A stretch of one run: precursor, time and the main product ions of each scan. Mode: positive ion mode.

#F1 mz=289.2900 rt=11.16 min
mz_values: [107.1348,147.1452,189.1105,201.1651,229.1318,257.1494,259.2196,268.3321,272.2585]
intensity_values: [100,2,3,4,2,4,2,3,4]

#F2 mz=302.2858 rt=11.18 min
mz_values: [103.1087,104.1369,131.1173,132.1011,150.1060,158.1211,173.1239,176.1393,183.1533,201.1555,202.1566,228.2175,246.2813,285.2537]
intensity_values: [11,30,19,86,7,13,13,9,24,100,43,9,17,30]

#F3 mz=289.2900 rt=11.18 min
mz_values: [89.1249,118.1592,173.1984,187.1680,188.2153,201.1501,207.2625,209.2034,227.2556,247.1897,257.0700,259.1362,272.0121,274.3081]
intensity_values: [100,17,8,8,12,10,14,9,35,6,16,8,48,10]

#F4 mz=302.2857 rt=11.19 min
mz_values: [103.1011,104.0925,131.0821,132.0805,150.1047,158.1809,173.1123,176.1554,183.1236,201.1535,202.1305,228.2239,246.2721,285.2612]
intensity_values: [10,30,20,88,6,12,15,8,20,100,44,9,18,25]

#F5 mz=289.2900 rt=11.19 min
mz_values: [107.1418,188.2127,189.1569,201.2557,229.0927,247.2559,257.2578,259.1988,261.1537,272.2489,274.1807]
intensity_values: [100,3,4,4,2,2,9,7,7,4,3]

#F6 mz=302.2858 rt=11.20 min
mz_values: [103.0973,104.0976,131.1205,132.1189,150.1071,158.1622,173.1175,176.1277,183.1272,201.1458,202.1479,228.2567,246.2644,285.2416]
intensity_values: [12,31,21,85,7,13,13,9,23,100,42,10,18,26]

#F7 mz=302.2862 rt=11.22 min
mz_values: [103.1019,104.1015,131.1301,132.1039,150.1360,158.1345,173.1397,176.1302,183.1286,201.1198,202.1199,228.2157,246.2682,285.2342]
intensity_values: [11,28,21,89,8,12,14,8,22,100,42,9,17,23]

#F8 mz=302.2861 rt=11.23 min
mz_values: [103.1037,104.1095,131.1277,132.1083,150.1196,158.1652,173.1462,176.1769,183.1375,201.1404,202.1466,228.2572,246.2757,285.3010]
intensity_values: [11,27,21,82,7,12,13,10,21,100,41,8,16,17]

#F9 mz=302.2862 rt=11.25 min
mz_values: [103.0883,104.1200,131.1551,132.1264,150.1137,158.1614,173.1320,176.1805,183.1534,201.1567,202.1770,228.2194,246.2986,285.2393]
intensity_values: [13,32,21,89,7,14,14,10,22,100,43,10,19,18]

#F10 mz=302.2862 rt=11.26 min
mz_values: [103.0824,104.0967,131.1379,132.0851,150.1789,158.1344,173.1388,176.1214,183.1476,201.1508,202.1344,228.2047,246.2358,285.2398]
intensity_values: [11,31,23,96,7,13,14,9,25,100,43,10,17,15]

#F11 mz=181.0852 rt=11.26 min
mz_values: [79.0348,107.0985,109.1132,111.1497,121.0621,123.0937,135.1089,137.0869,139.0291,149.0317,153.0320,154.0178,163.0779,164.1120]
intensity_values: [4,6,5,2,8,2,18,4,42,11,84,3,100,3]

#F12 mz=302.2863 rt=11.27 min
mz_values: [103.1303,104.0879,131.1136,132.1283,150.1155,158.1411,173.1603,176.1444,183.1641,201.1560,202.1530,228.2675,246.2483,285.2598]
intensity_values: [13,29,26,91,9,14,11,11,22,100,41,10,14,12]

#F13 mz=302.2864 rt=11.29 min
mz_values: [103.1128,104.1173,131.1215,132.1022,150.1247,158.1603,173.1301,176.1536,183.1531,201.1665,202.1552,228.2350,246.2842,285.2450]
intensity_values: [14,35,25,100,8,17,14,12,19,94,42,8,15,8]

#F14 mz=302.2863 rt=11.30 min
mz_values: [103.0976,104.0958,131.1282,132.0934,150.0806,155.1057,158.1372,173.1297,176.1164,183.1470,201.1562,202.1464,246.2782,285.2602]
intensity_values: [13,35,26,100,8,5,17,13,12,19,88,40,14,5]

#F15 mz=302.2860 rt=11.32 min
mz_values: [90.1246,104.1270,131.1406,132.1549,150.1355,158.1812,159.1570,176.1761,183.1831,201.1919,202.2083,228.2489,246.2928,284.3509]
intensity_values: [4,35,27,100,8,15,4,11,19,81,36,7,12,6]

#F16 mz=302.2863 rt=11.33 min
mz_values: [103.0926,104.1045,131.1337,132.1138,150.1687,158.1267,173.1057,176.1782,183.1799,201.1631,202.1620,220.2143,228.2693,246.2954]
intensity_values: [15,34,27,100,8,16,10,13,16,77,36,4,9,15]

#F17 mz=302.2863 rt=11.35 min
mz_values: [103.1028,104.1011,131.1543,132.1238,150.1248,158.1415,173.0909,176.1590,183.1514,201.1661,202.1365,228.2390,246.2717,284.3278]
intensity_values: [16,33,26,100,10,15,11,12,19,84,40,9,16,12]

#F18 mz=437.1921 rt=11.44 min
mz_values: [259.2500,303.1740,304.1845,377.3205,391.3373,393.3045,405.2111,407.1494,418.4357,419.3178]
intensity_values: [2,100,3,3,3,2,4,9,3,10]

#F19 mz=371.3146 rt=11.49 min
mz_values: [111.0928,129.0820,147.0796,223.1721,241.1997,259.2596,310.9863,339.2443,343.2505,353.3074]
intensity_values: [14,52,38,4,36,100,11,10,4,3]

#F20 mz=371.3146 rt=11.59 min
mz_values: [111.1066,129.1042,147.0999,241.1884,259.2314,311.1054,339.1745,353.3358]
intensity_values: [15,51,39,36,100,14,12,3]

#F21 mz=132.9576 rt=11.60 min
mz_values: [87.0914,88.0751,88.9833,90.0428,91.0817,101.0323,105.0839]
intensity_values: [5,4,82,3,4,100,22]

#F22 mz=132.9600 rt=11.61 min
mz_values: [87.0851,88.0419,88.9962,90.0678,101.0350,105.0986,119.0621]
intensity_values: [6,3,84,3,100,22,3]

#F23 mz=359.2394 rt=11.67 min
mz_values: [185.1121,285.2753,297.2618,299.0915,301.2108,303.2486,313.2821,315.2690,317.2615,327.3416,331.2995,340.4201,341.3102,342.1078]
intensity_values: [29,7,8,100,7,8,9,18,6,36,14,47,77,7]

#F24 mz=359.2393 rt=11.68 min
mz_values: [167.1332,185.1277,215.1573,247.2381,299.0619,301.3242,311.3854,313.1789,315.2710,326.6602,327.3223,341.3314,342.0739,345.4130]
intensity_values: [10,35,5,5,100,8,5,12,25,9,35,50,5,6]

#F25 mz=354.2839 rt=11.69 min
mz_values: [103.1342,175.1305,337.3691]
intensity_values: [100,85,22]

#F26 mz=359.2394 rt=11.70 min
mz_values: [167.1666,185.0956,269.2777,299.0473,301.0420,303.2933,313.1788,315.2903,327.2556,328.2453,329.2585,331.1498,341.3497,343.2701]
intensity_values: [6,40,5,100,4,18,26,12,45,6,7,4,58,5]

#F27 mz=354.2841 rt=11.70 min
mz_values: [103.1328,175.1279,337.3532]
intensity_values: [100,82,21]

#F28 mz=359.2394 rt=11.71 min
mz_values: [167.1889,185.1404,285.2366,299.1188,301.3373,303.2812,313.2397,314.3029,315.3225,327.3460,331.1968,341.3990,343.3128,345.1109]
intensity_values: [7,42,7,100,5,13,24,8,13,39,7,58,5,6]

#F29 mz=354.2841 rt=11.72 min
mz_values: [175.1454,335.7048,336.7902,337.4141]
intensity_values: [100,2,9,22]

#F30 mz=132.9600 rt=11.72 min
mz_values: [86.9930,88.0583,88.9367,89.9451,101.0240,102.9880,105.0825]
intensity_values: [5,3,80,3,100,2,15]

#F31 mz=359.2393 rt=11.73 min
mz_values: [167.1612,185.2134,247.1935,269.2881,271.2829,285.1627,299.0859,299.7325,301.2106,303.2414,313.2113,327.3738,329.1841,340.7368]
intensity_values: [7,29,9,6,8,17,100,9,9,15,23,34,7,37]

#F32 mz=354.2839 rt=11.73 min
mz_values: [103.0851,175.1034,337.3028]
intensity_values: [100,88,20]

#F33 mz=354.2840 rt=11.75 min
mz_values: [103.1167,175.0624,337.3003]
intensity_values: [100,84,19]

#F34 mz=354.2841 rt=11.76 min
mz_values: [103.1083,175.0813,337.3354]
intensity_values: [100,85,19]

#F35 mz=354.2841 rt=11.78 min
mz_values: [103.1105,175.1070,337.1871]
intensity_values: [100,84,22]

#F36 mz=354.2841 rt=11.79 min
mz_values: [103.1279,175.1264,337.3377]
intensity_values: [100,88,21]

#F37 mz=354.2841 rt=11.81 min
mz_values: [103.1062,175.1421,337.2362]
intensity_values: [100,88,24]

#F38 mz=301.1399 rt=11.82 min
mz_values: [171.0861,189.1013,241.2298,245.1605,255.1480,257.2511,258.3220,269.0831,270.1916,271.1484,273.3243,282.3249,283.2552,285.2414]
intensity_values: [15,8,11,100,22,23,5,31,5,5,14,5,49,8]

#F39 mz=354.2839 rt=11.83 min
mz_values: [103.1026,175.1166,337.3543]
intensity_values: [100,82,22]

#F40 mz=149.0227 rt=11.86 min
mz_values: [79.0151,85.0598,105.0284,106.1254,107.0903,117.0254,119.0407,120.1228,121.1474,131.1243,135.1374]
intensity_values: [3,5,3,3,15,100,18,3,95,7,4]

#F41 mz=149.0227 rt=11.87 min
mz_values: [67.0682,84.9613,116.9605,119.0235,121.0571,122.0016,131.0444,133.0849]
intensity_values: [4,4,85,16,100,6,13,3]

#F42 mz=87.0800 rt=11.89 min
mz_values: [55.0562,57.0668,59.0846,69.0753]
intensity_values: [100,12,3,14]

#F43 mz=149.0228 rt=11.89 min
mz_values: [85.0527,93.0652,105.0536,116.9812,119.0690,121.0765,122.0876,131.0856,145.0753]
intensity_values: [4,12,5,100,29,99,4,13,3]

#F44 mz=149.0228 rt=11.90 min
mz_values: [85.1021,112.8904,117.0333,118.9966,121.0513,122.0999,141.1277]
intensity_values: [3,3,100,24,70,3,3]

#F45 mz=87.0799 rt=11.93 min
mz_values: [55.0254,57.0303,69.0748]
intensity_values: [100,11,11]

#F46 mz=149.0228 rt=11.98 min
mz_values: [105.1139,116.9857,118.9537,121.0605,122.1432,126.9819,128.1596,131.1513,145.1270]
intensity_values: [5,100,29,98,5,13,3,12,3]

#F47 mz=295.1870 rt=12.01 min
mz_values: [183.0433,218.9402,223.0733,232.9083,237.1576,249.1773,251.1055,262.2350,263.2996,264.2475,265.2068,267.1897,277.2994,280.1970]
intensity_values: [42,5,5,100,4,4,10,5,25,6,14,4,42,5]

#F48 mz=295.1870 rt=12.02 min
mz_values: [171.0580,183.0614,219.0652,232.8776,233.9413,238.2576,251.1027,252.2514,263.3086,264.2315,265.1484,267.1504,277.2737,280.2341]
intensity_values: [5,100,5,90,5,6,15,10,23,10,16,7,61,5]

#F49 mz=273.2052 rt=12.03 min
mz_values: [129.0721,143.0794,161.0833,215.1585,227.2602,228.1515,229.1998,230.1547,241.1661]
intensity_values: [7,77,100,4,3,3,3,4,20]

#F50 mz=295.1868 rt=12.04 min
mz_values: [183.0618,185.1983,232.8936,234.8641,237.2801,250.7210,263.3024,264.2093,265.1799,266.2271,267.3050,277.2573,279.2041,280.2285]
intensity_values: [100,4,93,4,6,9,21,7,13,6,5,44,6,8]

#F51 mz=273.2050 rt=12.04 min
mz_values: [111.0890,129.0773,143.0731,161.0783,227.1834,228.1959,229.1997,230.2251,241.2297,255.2849]
intensity_values: [4,7,76,100,2,3,3,2,18,2]

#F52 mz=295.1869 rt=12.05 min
mz_values: [171.1785,183.0675,185.1993,218.9772,222.9754,232.9076,238.2152,251.0944,252.3048,262.2696,263.2549,264.2376,265.1227,280.3037]
intensity_values: [4,100,5,5,5,80,6,6,6,5,17,8,7,6]

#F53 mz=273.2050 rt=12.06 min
mz_values: [111.0964,129.0669,143.0568,161.0834,228.1581,230.2058,241.1565]
intensity_values: [4,5,74,100,3,2,17]

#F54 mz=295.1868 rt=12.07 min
mz_values: [183.0149,223.2360,232.9083,233.9739,235.1183,238.2715,251.1159,253.2834,263.2622,265.2161,267.0902,277.2798,279.2953,280.3124]
intensity_values: [100,4,88,4,3,5,11,5,21,12,6,37,4,7]

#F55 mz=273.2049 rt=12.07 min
mz_values: [111.0497,129.1370,143.0787,161.0909,228.2593,229.1577,230.1507,241.1449]
intensity_values: [4,6,70,100,3,2,3,17]

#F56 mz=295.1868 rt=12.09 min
mz_values: [183.0569,219.0078,223.2042,232.8861,233.8391,237.2526,238.2286,251.0240,252.1857,263.3201,264.1949,265.1414,267.2491,280.1891]
intensity_values: [88,5,4,100,6,8,4,9,6,13,5,16,6,5]

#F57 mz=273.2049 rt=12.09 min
mz_values: [111.1177,129.1305,143.0857,161.1024,215.2715,227.2556,228.2245,229.1991,230.1498,241.2047]
intensity_values: [4,6,72,100,2,3,3,3,3,15]

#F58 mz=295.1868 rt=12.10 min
mz_values: [183.0527,218.8140,232.8971,233.9709,237.2450,250.2193,251.0479,259.2226,263.2619,264.1926,265.1535,267.2205,277.3211,279.2961]
intensity_values: [61,4,100,9,4,4,8,5,10,5,9,9,22,3]

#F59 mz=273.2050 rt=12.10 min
mz_values: [129.1668,143.1169,161.0711,215.1935,228.1478,229.1821,230.1898,241.2245]
intensity_values: [7,85,100,2,4,3,3,16]

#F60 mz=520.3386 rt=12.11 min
mz_values: [502.4865,503.1533]
intensity_values: [100,55]

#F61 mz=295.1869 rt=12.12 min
mz_values: [183.0423,219.0342,232.9041,233.8346,250.1839,251.1661,252.0970,263.2728,264.1132,265.1391,267.2445,277.2682,279.2892,280.2448]
intensity_values: [71,6,100,9,6,11,4,15,8,17,7,27,4,10]

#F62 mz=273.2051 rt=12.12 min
mz_values: [111.0840,129.0790,143.0857,161.0657,215.2470,228.1307,229.2191,230.2466,241.2262]
intensity_values: [4,5,77,100,3,3,4,3,14]

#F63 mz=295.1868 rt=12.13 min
mz_values: [183.0728,223.1442,232.9099,234.0246,253.2397,263.2796,264.2529,265.1139,266.2848,267.2368,277.2957,279.2236,280.3490]
intensity_values: [51,3,100,9,2,13,8,11,2,5,14,3,4]

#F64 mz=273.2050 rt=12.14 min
mz_values: [111.0469,129.0808,143.0477,161.0755,215.2124,227.1862,228.1888,229.2034,230.2196,241.2228,243.2473,255.2858,263.7822]
intensity_values: [4,8,73,100,3,3,3,3,4,18,3,4,3]

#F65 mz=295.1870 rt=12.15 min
mz_values: [183.0304,218.9044,232.8781,233.9284,235.2069,237.1982,251.0782,252.2350,263.1754,264.3204,265.1861,267.2778,277.3093,280.2980]
intensity_values: [49,5,100,6,3,4,10,5,12,8,8,5,19,4]

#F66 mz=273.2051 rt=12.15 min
mz_values: [111.0591,129.0407,143.0454,161.0511,215.1460,227.2659,228.1747,229.1535,230.1656,231.2331,241.1760,255.2504]
intensity_values: [4,6,77,100,2,3,4,4,5,2,15,4]

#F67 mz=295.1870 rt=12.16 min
mz_values: [183.0419,219.0138,232.8910,233.9531,249.2779,251.1371,252.2230,253.2567,263.2162,264.2284,265.1331,267.1927,277.2925,280.3465]
intensity_values: [42,4,100,6,4,11,5,4,11,6,9,8,20,6]

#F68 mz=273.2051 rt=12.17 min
mz_values: [111.0885,129.0603,143.0613,161.0988,215.1408,216.1347,227.1384,228.2130,229.2057,230.2274,241.1573,243.1597,245.2856,255.0796]
intensity_values: [4,7,72,100,3,2,3,5,3,3,18,3,3,3]

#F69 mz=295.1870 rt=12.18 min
mz_values: [183.0656,218.9417,232.8847,233.9064,240.1943,250.2567,250.9832,252.2268,263.3032,264.3183,265.0456,267.2299,277.2731,280.3116]
intensity_values: [32,3,100,6,3,6,6,3,8,4,7,4,19,3]

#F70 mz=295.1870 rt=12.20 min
mz_values: [183.0433,219.0458,232.8947,233.8636,235.0186,251.1778,252.1865,259.1298,262.3217,263.2334,265.1705,266.3129,267.2562,277.2721]
intensity_values: [26,3,100,6,2,7,4,3,3,9,7,3,4,13]

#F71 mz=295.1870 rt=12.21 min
mz_values: [183.0659,219.0196,232.8792,233.9468,237.2485,251.0890,252.1633,253.2948,254.2396,263.2209,264.3213,265.1174,267.3070,277.2702]
intensity_values: [23,3,100,6,2,8,3,2,3,9,5,6,2,11]

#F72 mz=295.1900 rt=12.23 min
mz_values: [183.0600,218.9885,232.9041,233.8426,249.2413,251.1058,252.1505,263.2597,265.1217,266.2455,267.2271,277.3190]
intensity_values: [15,3,100,5,2,5,2,9,8,2,4,11]

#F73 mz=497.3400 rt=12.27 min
mz_values: [185.1683,478.6763]
intensity_values: [3,100]

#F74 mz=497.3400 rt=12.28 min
mz_values: [185.1248,478.6656,479.5829]
intensity_values: [4,100,53]

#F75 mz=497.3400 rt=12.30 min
mz_values: [185.1348,478.6852,479.5597]
intensity_values: [4,100,59]

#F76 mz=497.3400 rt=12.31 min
mz_values: [184.2257,185.0480,479.3695]
intensity_values: [100,4,30]

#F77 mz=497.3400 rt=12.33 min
mz_values: [184.1318,185.0776,479.3806,480.0201]
intensity_values: [100,8,67,5]

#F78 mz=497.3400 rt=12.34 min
mz_values: [185.0858,478.6590,479.4372]
intensity_values: [3,100,29]

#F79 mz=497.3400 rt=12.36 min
mz_values: [185.1430,478.7525,479.5134]
intensity_values: [3,100,40]

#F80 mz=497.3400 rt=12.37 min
mz_values: [185.0527,258.1546,479.4025]
intensity_values: [12,3,100]

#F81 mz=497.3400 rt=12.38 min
mz_values: [184.1469,185.0956,478.7286,479.4535]
intensity_values: [31,3,100,22]

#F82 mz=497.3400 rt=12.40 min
mz_values: [185.1357,478.7000,479.5732]
intensity_values: [3,100,52]

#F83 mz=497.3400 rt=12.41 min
mz_values: [185.0759,258.1841,479.3569]
intensity_values: [10,3,100]

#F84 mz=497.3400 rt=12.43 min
mz_values: [185.1071,258.1805,479.3954]
intensity_values: [10,3,100]

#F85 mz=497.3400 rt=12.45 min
mz_values: [184.1073,185.0670,479.3745]
intensity_values: [100,8,89]

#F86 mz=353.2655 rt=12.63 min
mz_values: [281.1427,293.1245,307.2858,308.2654,309.2887,310.3720,311.2453,321.3719,322.9345,324.1536,325.1535,334.4121,337.2800,351.2673]
intensity_values: [22,80,51,54,72,29,23,39,100,20,69,25,17,17]

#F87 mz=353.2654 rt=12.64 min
mz_values: [266.2246,293.0909,294.0306,307.0110,308.2956,309.1509,311.2222,320.3096,321.2004,323.0764,325.1743,333.2328,335.3954,336.4073]
intensity_values: [26,89,27,33,58,52,38,72,41,87,94,38,100,52]

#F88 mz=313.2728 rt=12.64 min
mz_values: [95.1059,97.1254,103.0954,109.1281,111.1362,123.1449,125.1127,137.1407,151.1799,165.1964,221.2368,239.2409,257.2956,281.2739]
intensity_values: [39,15,4,35,7,28,8,16,8,6,9,47,100,17]

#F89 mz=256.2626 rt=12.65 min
mz_values: [88.1030,97.0906,100.0840,102.0961,109.1104,116.1216,121.1080,130.0822,144.1756,172.1855,186.1782,200.2334,214.2529,241.1732]
intensity_values: [98,11,9,100,6,43,6,19,16,17,17,10,10,6]

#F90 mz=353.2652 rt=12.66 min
mz_values: [236.1866,244.1942,268.3190,279.2412,293.1241,308.3264,309.1793,311.2007,321.3602,322.9531,324.1322,325.1741,335.3711,341.2318]
intensity_values: [10,12,13,30,81,19,44,31,27,97,38,53,100,34]

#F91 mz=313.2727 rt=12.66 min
mz_values: [103.1013,109.1495,111.1269,123.1531,125.1468,137.1611,139.1622,151.1633,165.1734,187.1949,221.2567,239.2728,257.3023,281.2837]
intensity_values: [5,38,8,25,7,15,4,7,6,4,8,39,100,16]

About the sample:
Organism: Homo sapiens
Instrument: LTQ Orbitrap Velos (Thermo Scientific)
Study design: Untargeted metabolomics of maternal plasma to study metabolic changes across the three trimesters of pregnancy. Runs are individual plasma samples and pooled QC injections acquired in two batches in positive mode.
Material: maternal plasma
Data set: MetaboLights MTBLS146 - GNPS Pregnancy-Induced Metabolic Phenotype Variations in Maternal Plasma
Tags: Homo sapiens
Repository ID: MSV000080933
